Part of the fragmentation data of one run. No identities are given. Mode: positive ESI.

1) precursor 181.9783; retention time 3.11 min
113.9621|265 131.9773|385 141.9213|447 141.9560|186 157.9323|385 158.9700|275 159.9331|302 159.9670|1000 177.9722|608 181.9795|261

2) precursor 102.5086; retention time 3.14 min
79.0187|201 81.1003|44 88.0228|1000 91.0014|479 91.9991|153 97.0073|70 97.0283|510 99.0246|44 100.0054|299 101.0038|122

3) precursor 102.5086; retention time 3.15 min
84.9215|45 88.0227|1000 89.0205|58 90.9788|78 91.0014|653 91.9980|58 97.0285|808 99.0063|52 100.0049|537 101.0049|192

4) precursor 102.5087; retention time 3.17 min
79.0178|70 88.0226|1000 91.0003|441 92.0024|78 94.1271|64 97.0087|56 97.0291|416 100.0056|513 100.0779|58 101.0033|268

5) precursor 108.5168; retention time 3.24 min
86.0057|234 87.0045|445 95.0106|517 96.0085|1000 97.0276|71 98.0177|114 98.9492|78 99.0156|67 104.0161|209 105.0136|165

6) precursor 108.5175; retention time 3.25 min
80.9417|92 86.0047|190 87.0066|506 95.0102|314 96.0093|1000 97.0105|65 98.0127|118 98.9464|108 104.0134|116 105.0139|255

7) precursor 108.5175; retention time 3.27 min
78.0002|57 86.0077|96 86.9754|47 87.0041|544 95.0110|321 96.0091|1000 98.0134|99 98.9505|88 104.0149|57 105.0154|160

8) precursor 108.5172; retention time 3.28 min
80.9380|166 86.0059|293 87.0036|1000 88.0069|77 95.0114|313 96.0089|568 98.0134|84 98.0420|92 98.9481|97 105.0139|191

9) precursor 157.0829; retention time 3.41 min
105.9310|80 115.9146|149 116.9832|109 119.9575|154 129.9911|139 131.9765|90 148.9729|104 150.9700|1000 151.9688|214 157.0828|741

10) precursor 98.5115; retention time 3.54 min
77.9994|97 80.9381|60 86.0045|100 87.0038|763 90.9479|91 92.9546|100 96.0093|1000 97.0098|183

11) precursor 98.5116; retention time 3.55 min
77.9960|65 87.0040|609 88.0041|124 90.9472|52 95.0120|34 96.0091|1000 97.0088|87

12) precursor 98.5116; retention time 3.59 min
87.0026|502 87.0252|24 90.9441|37 96.0087|1000 96.0771|63 97.0096|236

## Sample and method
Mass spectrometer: maXis
Sample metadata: run type: blank; method: reverse phase C18, ESI positive, maXis II
Title: twin study
